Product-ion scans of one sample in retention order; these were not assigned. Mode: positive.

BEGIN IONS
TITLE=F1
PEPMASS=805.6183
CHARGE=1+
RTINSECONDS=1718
184.0591 100
622.6121 21
185.0511 15
746.5671 10
146.9391 6
552.2690 3
608.3940 3
END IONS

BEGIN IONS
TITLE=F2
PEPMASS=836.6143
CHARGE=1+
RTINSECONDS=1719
184.0851 100
653.6080 44
777.6610 21
146.9001 19
631.6331 14
125.0390 2
185.0370 2
493.4020 2
END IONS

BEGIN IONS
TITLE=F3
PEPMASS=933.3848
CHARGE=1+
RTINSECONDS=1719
305.9940 100
314.1591 29
104.0541 22
874.2631 16
314.8370 14
756.6411 8
423.3130 7
480.7910 7
756.9570 5
292.8181 5
289.7860 5
248.9990 4
812.5071 4
419.1490 4
629.6260 4
788.7330 4
174.9680 4
197.2430 4
323.9160 4
111.1180 4
652.6151 4
105.9390 3
630.4140 3
146.9410 3
775.9500 3
242.9890 3
516.1740 3
781.3060 3
640.1070 3
290.2550 3
831.6840 3
629.1880 3
491.1260 2
576.6330 2
691.6800 2
780.4710 2
END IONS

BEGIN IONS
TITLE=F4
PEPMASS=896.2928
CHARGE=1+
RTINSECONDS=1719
838.4580 100
184.0670 65
104.0860 46
571.9760 37
626.2250 34
555.3690 34
726.5180 33
627.4670 31
550.1310 29
207.1500 29
94.9900 28
519.3621 28
267.9010 28
262.1740 27
553.2550 27
306.1570 26
581.4750 26
287.1711 26
788.2740 25
612.2500 24
540.7300 24
321.8221 23
491.4780 23
573.6730 22
431.1710 22
502.2470 22
668.1480 21
879.6420 21
786.4600 21
548.5500 20
226.9730 20
289.8460 20
452.4240 19
714.8420 19
714.4880 19
544.2120 19
END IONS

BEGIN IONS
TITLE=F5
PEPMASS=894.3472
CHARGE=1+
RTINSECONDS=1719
316.2671 100
317.3160 77
877.4280 33
284.0040 15
285.0560 15
799.3510 12
184.0670 10
876.3671 10
314.3401 10
268.2130 7
528.1420 7
693.4171 6
397.6551 6
371.1221 6
86.0020 5
450.4821 5
207.1270 5
711.6560 5
626.7110 5
579.4210 5
166.9660 5
589.6660 4
95.0540 4
560.5110 4
359.4231 4
325.1181 4
817.7060 4
510.3440 4
678.1650 4
536.5230 4
225.0120 4
590.0300 4
631.5340 4
561.2491 3
455.4700 3
553.2570 3
END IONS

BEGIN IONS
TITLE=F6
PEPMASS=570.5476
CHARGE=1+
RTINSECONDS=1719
95.0181 100
272.2740 85
225.2141 79
71.0371 71
80.9971 68
85.0730 49
97.0770 47
109.0491 44
83.0541 43
121.0870 43
111.0680 41
135.0550 40
69.0340 38
66.9710 33
89.1100 25
123.1180 24
149.1010 16
153.0440 16
78.9470 14
107.0620 14
96.1050 14
137.1231 13
99.1291 13
133.1150 12
93.1071 12
144.1230 11
98.0920 11
72.0190 10
151.0190 10
158.1590 10
83.9731 10
100.0800 8
125.1241 8
88.0931 8
122.1041 7
136.1560 6
END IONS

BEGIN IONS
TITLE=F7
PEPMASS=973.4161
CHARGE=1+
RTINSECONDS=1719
184.0731 100
99.9951 70
714.1100 35
600.6610 33
517.7250 28
548.6921 28
105.0350 27
630.1850 24
388.8780 24
789.2650 24
955.5101 23
401.3850 21
810.4750 21
490.7720 20
567.5530 20
676.1740 18
449.0171 18
815.6650 18
427.3440 17
458.1691 17
611.6180 16
835.6080 16
843.7581 15
506.3690 15
826.0430 15
101.8710 14
914.7690 14
559.4690 13
497.1280 12
454.8070 11
466.4301 11
772.4180 11
756.5800 11
624.9310 11
937.6840 11
631.8550 10
END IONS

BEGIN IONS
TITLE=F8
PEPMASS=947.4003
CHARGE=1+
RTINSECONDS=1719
314.1230 100
239.0440 94
495.4401 87
104.1420 78
264.0831 77
598.7940 76
607.3750 74
630.8020 68
306.0360 62
879.3550 61
654.0740 53
929.3571 51
730.6790 43
628.7470 42
559.7440 42
840.1340 41
396.1121 41
81.0211 40
553.9970 37
354.2380 37
287.1570 37
132.8910 36
764.5641 35
342.3860 34
329.2070 33
174.9660 33
841.4010 32
393.2620 31
332.9800 31
370.3761 30
265.1450 30
863.3490 29
695.2790 29
821.5540 29
794.4760 27
292.1811 24
END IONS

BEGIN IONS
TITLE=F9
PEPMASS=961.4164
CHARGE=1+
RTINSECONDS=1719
88.0640 100
262.2750 14
352.8460 10
314.2540 10
694.6420 9
485.7610 9
179.0500 9
326.8811 9
103.9501 8
146.8980 8
663.3000 8
627.5330 7
546.6800 7
848.7250 7
418.3611 7
800.6180 6
251.2050 5
241.0491 5
719.4520 5
327.9810 5
873.8640 4
823.5200 4
814.2891 4
902.2510 4
620.1190 4
705.0810 3
682.6010 3
299.3480 3
246.9170 3
832.1490 3
491.3340 3
410.0570 3
END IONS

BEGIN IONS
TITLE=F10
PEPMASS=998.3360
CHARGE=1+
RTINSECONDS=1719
184.0320 100
355.0840 20
939.8530 11
441.2630 8
124.9311 8
554.3820 7
821.5220 6
285.0670 6
430.6960 6
358.9750 6
465.8060 6
693.2530 5
592.3670 5
674.3130 5
461.6770 5
167.1560 5
539.1340 5
607.3490 4
895.1080 4
526.4170 4
189.2450 4
879.1570 4
86.0490 4
299.0760 3
598.9440 3
654.3410 3
310.3631 3
438.7910 3
898.0070 3
388.1270 3
90.9430 3
588.9390 3
355.4180 3
669.3010 2
315.3031 2
END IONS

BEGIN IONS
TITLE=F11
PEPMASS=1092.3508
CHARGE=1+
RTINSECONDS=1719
314.3320 100
874.1331 19
874.4870 10
974.6201 4
801.3180 3
477.6971 3
314.9520 2
748.3390 2
218.9691 2
658.8480 2
597.3890 2
668.9471 2
954.6310 2
286.2770 2
END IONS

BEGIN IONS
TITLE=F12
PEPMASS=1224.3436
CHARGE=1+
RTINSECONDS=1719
299.1210 100
355.1081 79
357.0620 52
356.1460 37
359.1360 36
286.9710 32
299.9430 24
285.3470 23
284.7880 20
343.1210 17
286.1870 16
167.0270 16
301.0701 16
430.9111 16
358.0140 15
361.2120 13
223.0751 12
362.1050 11
327.1091 10
360.3350 10
587.7440 10
995.4780 10
607.4980 10
184.1040 9
287.2930 9
268.7900 9
283.9180 9
285.8360 8
373.2020 8
298.7751 8
360.8230 8
754.9510 8
448.3930 7
342.1481 6
649.8080 6
416.0881 6
END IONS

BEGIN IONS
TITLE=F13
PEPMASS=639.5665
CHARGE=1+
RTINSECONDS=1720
604.6160 100
583.4990 56
527.3920 56
340.3820 29
341.3240 21
83.0780 14
339.2200 14
97.1011 13
338.2440 10
342.3281 10
95.0930 9
68.9351 8
71.0110 7
337.3260 6
98.1030 6
85.0900 5
135.1630 5
110.9990 5
603.4901 5
621.2590 4
471.3690 4
602.5010 4
81.0020 3
123.1120 3
583.9630 3
92.9800 3
110.1480 3
66.9050 3
267.0450 3
121.0990 3
79.0500 3
133.0170 3
147.0581 2
122.1211 2
312.2210 2
337.9090 2
END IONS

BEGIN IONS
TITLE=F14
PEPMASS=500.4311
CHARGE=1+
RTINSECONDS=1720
74.0281 100
203.1830 15
444.4070 12
102.1291 8
86.0531 6
388.3161 5
429.2570 5
58.9260 4
444.0441 4
184.0651 4
443.3891 3
184.9890 3
416.1470 3
358.7120 3
55.9260 3
119.1251 3
243.1760 3
83.0760 3
100.9411 3
458.2330 2
135.1050 2
385.9261 2
67.0050 2
311.0510 2
END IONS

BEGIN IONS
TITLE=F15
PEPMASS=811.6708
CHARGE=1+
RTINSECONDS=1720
183.9070 100
264.2870 5
610.6700 5
793.6910 4
628.6121 2
END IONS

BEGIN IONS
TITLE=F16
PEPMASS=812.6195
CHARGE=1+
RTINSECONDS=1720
183.8940 100
87.8700 14
127.1180 3
611.6790 2
794.7510 2
106.0851 2
END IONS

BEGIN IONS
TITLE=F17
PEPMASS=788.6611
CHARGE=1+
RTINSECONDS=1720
183.9840 100
185.8990 12
524.4250 4
END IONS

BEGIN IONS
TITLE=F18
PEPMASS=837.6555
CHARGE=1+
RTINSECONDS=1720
184.0600 100
654.6120 35
146.9700 19
778.5891 17
632.6130 11
86.1171 11
185.0430 10
653.5960 5
125.0550 2
END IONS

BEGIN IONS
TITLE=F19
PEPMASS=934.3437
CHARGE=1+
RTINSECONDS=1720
314.3271 100
305.9400 83
874.3290 21
206.1151 8
756.6080 8
648.7120 7
631.4750 6
873.9880 6
246.8520 6
146.9831 6
279.0821 5
773.6060 5
314.7760 5
750.1910 4
530.1420 4
547.9450 4
362.3970 4
777.2960 4
559.6840 4
610.5021 4
183.9320 3
323.8750 3
425.1320 3
320.0480 3
588.2471 3
307.6650 3
266.0360 3
307.0790 3
116.1021 3
628.1340 3
503.1591 3
324.3920 2
591.2980 2
316.0020 2
306.7300 2
490.9490 2
END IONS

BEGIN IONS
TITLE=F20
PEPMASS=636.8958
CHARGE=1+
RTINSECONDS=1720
601.5850 100
339.3250 82
337.3051 72
95.0971 10
109.1210 7
265.2310 7
263.2770 7
97.0940 5
121.0910 5
66.9830 5
135.1470 5
83.0810 4
245.1951 4
123.1380 4
149.0701 3
69.0121 3
111.0950 3
163.1240 3
247.2551 2
619.5790 2
93.1001 2
END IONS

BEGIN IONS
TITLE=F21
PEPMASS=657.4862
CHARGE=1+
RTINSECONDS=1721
183.9700 100
199.0011 94
94.9410 87
91.0510 86
622.5050 85
105.1110 82
326.9240 82
319.1750 79
639.2560 77
123.0161 75
340.2851 73
383.3811 71
450.1940 70
586.4080 68
328.0840 68
479.2790 67
360.8730 65
468.6600 64
639.5740 59
309.8170 58
163.1530 56
325.2000 56
524.5460 56
408.7920 56
134.9961 55
551.2900 54
337.1950 52
84.9270 52
355.2211 50
297.2600 47
558.5600 43
345.1460 43
381.1611 42
316.1900 42
621.4900 42
83.0720 41
END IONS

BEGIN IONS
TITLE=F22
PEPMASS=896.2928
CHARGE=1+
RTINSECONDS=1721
184.0301 100
267.9770 32
86.1120 22
530.3040 21
397.6821 20
852.4010 19
306.1750 18
839.2040 16
589.9260 15
506.5380 15
680.3110 12
758.5450 12
341.9920 12
786.1860 11
774.4210 11
540.0020 11
253.2320 11
804.5040 10
132.1680 10
546.0231 10
775.8990 10
580.0220 9
447.1770 9
431.1910 9
590.4560 9
750.4430 9
375.1330 8
375.8550 8
285.2650 8
610.2030 8
715.6470 8
532.7990 8
555.0760 7
506.8800 7
501.2400 7
725.1650 7
END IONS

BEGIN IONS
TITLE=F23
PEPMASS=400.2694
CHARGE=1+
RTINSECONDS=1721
267.0980 100
56.9820 71
88.1220 68
249.1730 67
198.9781 51
101.1070 51
111.0150 40
277.1260 40
200.0031 37
221.1620 34
294.9490 32
239.1800 27
382.3501 22
147.0511 22
82.9890 22
129.0830 19
71.0530 19
84.9260 19
214.0641 15
130.0620 15
258.9030 14
150.9620 14
143.0370 13
69.0151 12
311.1010 12
123.0531 11
121.0120 10
113.1300 10
211.1170 10
99.0481 10
112.0461 10
197.2001 10
238.7650 9
300.0000 8
165.2160 7
131.0011 7
END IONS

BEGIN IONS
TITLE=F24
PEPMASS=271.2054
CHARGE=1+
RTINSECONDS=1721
141.9980 100
87.9140 82
229.1290 68
56.9480 47
83.0720 42
228.8220 41
253.0200 39
211.1241 39
109.0781 36
54.9250 36
99.1180 34
215.1351 33
147.0880 32
69.0140 29
168.9870 29
95.1230 29
71.0280 28
85.0560 27
155.1270 26
119.0491 25
225.0580 23
133.1520 22
130.0270 21
80.9800 21
197.1761 21
161.1131 19
107.0951 19
173.0121 19
188.9771 18
145.1501 17
187.0481 16
148.8470 15
100.0441 15
162.8810 15
121.1010 14
182.9810 14
END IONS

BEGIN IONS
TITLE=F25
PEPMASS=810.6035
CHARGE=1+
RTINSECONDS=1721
86.9990 100
88.0530 67
125.9170 51
264.3311 11
610.6620 9
793.7560 8
125.0720 6
628.6160 5
734.6710 3
100.1200 3
752.5770 2
END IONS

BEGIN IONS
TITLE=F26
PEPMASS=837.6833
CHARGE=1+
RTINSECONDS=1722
184.0421 100
654.6110 24
147.0211 12
778.5941 10
86.0321 10
185.0511 9
632.6440 8
653.6230 3
125.0041 3
END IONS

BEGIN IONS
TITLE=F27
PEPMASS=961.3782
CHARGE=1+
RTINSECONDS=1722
88.0841 100
328.0290 43
364.1650 32
655.7740 23
584.4871 22
132.9830 20
86.1071 19
602.6960 18
94.9210 16
397.1450 15
481.3960 14
164.9491 13
390.2831 13
725.2400 12
445.4810 11
812.4050 10
470.2640 10
569.1540 10
719.9480 10
648.0420 9
704.6431 9
183.9200 9
284.0110 9
650.6940 8
925.6720 8
585.6690 8
608.8740 7
752.4010 7
247.8720 6
532.8670 5
END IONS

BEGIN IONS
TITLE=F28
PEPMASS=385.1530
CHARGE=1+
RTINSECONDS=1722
227.0260 100
225.1030 47
241.0820 36
239.0080 28
226.0060 24
223.1250 23
91.0190 22
300.9131 20
149.0000 18
167.0730 17
299.1340 17
73.0470 15
220.9590 15
228.9850 14
297.0010 14
150.9811 14
169.0900 12
93.0060 7
331.0650 7
222.0221 6
98.9680 6
162.1060 6
327.0740 5
298.0140 5
240.0080 4
369.3060 4
227.8281 4
299.9710 4
92.0890 4
283.0810 4
345.1951 4
359.0990 4
73.9220 4
133.1491 3
240.7450 3
74.9640 3
END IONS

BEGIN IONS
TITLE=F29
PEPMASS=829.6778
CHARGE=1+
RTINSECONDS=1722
184.1461 100
647.5051 27
185.1610 10
86.0900 10
771.5240 9
147.0170 5
124.9601 4
570.5350 3
END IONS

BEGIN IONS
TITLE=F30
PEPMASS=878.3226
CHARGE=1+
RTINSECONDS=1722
184.0920 100
317.3581 43
316.1631 34
318.3470 16
86.0830 6
627.5320 6
84.0140 3
124.9480 3
690.4261 3
695.7230 2
751.5870 2
104.0250 2
END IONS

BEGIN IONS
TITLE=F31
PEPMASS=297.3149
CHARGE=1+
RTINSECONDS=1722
226.9620 100
225.0530 39
56.9141 27
72.9741 26
91.0281 24
54.9250 19
226.1020 19
81.0840 18
83.0630 16
228.9321 15
283.0020 14
68.9850 13
121.0340 13
92.9560 12
281.1610 11
71.0380 10
95.0860 9
85.0240 8
139.0701 7
109.1320 6
111.0220 6
227.9971 5
75.0560 5
199.1090 5
59.0030 4
209.0611 4
125.1530 4
265.0990 4
261.2340 4
153.1190 4
106.9660 4
279.2310 3
133.1090 3
79.0860 3
185.1051 3
137.0341 3
END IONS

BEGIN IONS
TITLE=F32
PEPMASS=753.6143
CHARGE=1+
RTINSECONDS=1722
184.0740 100
185.0540 28
186.0251 12
570.6160 7
86.0760 4
125.0291 2
END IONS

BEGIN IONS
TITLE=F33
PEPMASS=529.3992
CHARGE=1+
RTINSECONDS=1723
184.0591 100
104.0920 65
511.3540 16
86.1110 6
102.0870 4
346.3120 2
END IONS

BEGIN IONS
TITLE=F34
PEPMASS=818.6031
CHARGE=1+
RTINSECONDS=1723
184.0600 100
185.0341 27
186.0670 19
86.0830 5
759.5441 5
187.1080 2
END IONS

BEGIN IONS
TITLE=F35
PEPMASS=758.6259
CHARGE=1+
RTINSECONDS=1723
183.9850 100
496.3980 2
END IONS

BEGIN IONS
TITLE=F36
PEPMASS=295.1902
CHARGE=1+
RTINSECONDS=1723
225.0591 100
73.0650 22
91.0660 21
227.0090 17
56.9831 6
221.0980 3
END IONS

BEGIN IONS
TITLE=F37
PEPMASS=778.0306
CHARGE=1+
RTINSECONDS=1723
184.0600 100
513.0850 58
544.9171 50
632.6161 34
355.8770 22
486.2691 22
608.1190 21
386.7420 20
184.9290 20
86.0151 20
717.8710 20
470.8280 18
580.8901 17
427.8950 16
528.8890 16
428.7930 16
286.8800 15
315.2500 15
93.0960 15
761.1350 15
222.9931 14
525.9020 13
654.7370 13
474.7400 13
358.6940 13
401.7260 13
443.1331 13
512.0600 12
520.9150 12
314.2610 12
392.3401 11
593.4450 11
144.9591 10
443.9390 10
225.1330 10
141.8750 10
END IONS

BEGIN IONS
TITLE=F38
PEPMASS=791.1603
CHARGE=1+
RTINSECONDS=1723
184.1490 100
314.2700 80
185.0800 38
186.0880 22
774.3881 19
86.0830 6
187.0560 4
732.4910 2
125.1370 2
END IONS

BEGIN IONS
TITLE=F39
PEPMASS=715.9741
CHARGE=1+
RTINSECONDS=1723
426.8000 100
384.7650 81
468.8360 62
579.0200 43
510.7760 41
511.1090 30
514.8311 25
399.6990 25
483.9180 25
542.7540 22
356.7180 22
606.1210 22
564.8440 19
184.0570 19
441.8390 18
605.8190 16
563.8931 16
521.6480 16
515.8961 15
472.9991 14
467.7531 13
592.0500 13
425.8980 12
469.3461 11
549.8050 10
400.9270 10
543.1381 10
441.4790 9
537.9180 9
522.7081 8
526.8890 7
537.0070 7
482.7100 7
495.7601 7
591.6401 7
398.8710 7
END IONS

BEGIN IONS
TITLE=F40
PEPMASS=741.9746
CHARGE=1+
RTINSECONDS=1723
183.9901 100
494.8141 20
186.0001 17
618.8420 14
452.6580 11
523.9521 9
536.9480 8
509.6970 8
185.0370 8
601.4950 8
86.0680 6
298.9360 5
410.7570 5
411.2050 4
382.8321 4
562.6340 4
354.8370 3
370.7700 3
382.0580 3
124.9310 3
682.7460 3
426.0181 3
201.9830 3
187.0731 3
682.4301 2
358.8350 2
499.3151 2
510.1090 2
510.7711 2
401.2250 2
98.9030 2
426.8151 2
327.9410 2
705.6281 2
END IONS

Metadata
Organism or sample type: Homo sapiens
Instrument: Orbitrap Eclipse
Study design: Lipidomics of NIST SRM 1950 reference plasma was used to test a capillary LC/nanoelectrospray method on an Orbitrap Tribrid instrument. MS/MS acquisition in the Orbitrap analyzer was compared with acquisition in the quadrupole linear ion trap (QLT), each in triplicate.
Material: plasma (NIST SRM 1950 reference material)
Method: MS/MS in quadrupole linear ion trap
Title: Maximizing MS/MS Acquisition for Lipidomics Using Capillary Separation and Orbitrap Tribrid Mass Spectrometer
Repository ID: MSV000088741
